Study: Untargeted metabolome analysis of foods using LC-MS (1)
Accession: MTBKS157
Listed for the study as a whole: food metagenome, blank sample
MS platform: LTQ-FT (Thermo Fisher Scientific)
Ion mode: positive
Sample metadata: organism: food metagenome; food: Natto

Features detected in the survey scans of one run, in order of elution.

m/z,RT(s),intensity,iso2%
246.143,800,3.5e5,-
634.376,800,3.4e5,-
442.277,800,3.4e5,-
331.197,800,3.4e5,-
552.437,800,3.3e5,-
544.236,800,2.9e5,-
588.310,800,2.9e5,-
394.603,800,2.9e5,-
405.198,800,2.4e5,-
545.304,800,2.3e5,-
600.346,801,7.5e5,33
519.349,801,7.3e5,-
503.246,801,5.5e5,-
645.284,801,5.0e5,-
272.166,801,4.4e5,-
219.133,801,4.2e5,-
388.219,801,3.9e5,-
505.334,801,3.4e5,-
343.197,801,3.1e5,-
531.288,801,2.9e5,-
272.178,801,2.5e5,-
1381.020,801,2.3e5,-
431.225,801,2.2e5,-
261.143,801,2.2e5,-
432.209,801,2.2e5,-
373.171,801,1.9e5,-
345.213,803,7.4e5,-
729.388,803,6.4e5,-
926.494,803,5.9e5,-
233.150,803,5.6e5,-
690.527,803,4.8e5,-
613.805,803,4.5e5,-
562.070,803,4.2e5,-
789.174,803,3.9e5,-
516.971,803,3.6e5,-
477.219,803,3.5e5,-
519.313,803,3.4e5,-
563.832,803,2.9e5,-
591.335,803,2.9e5,-
673.315,803,2.9e5,-
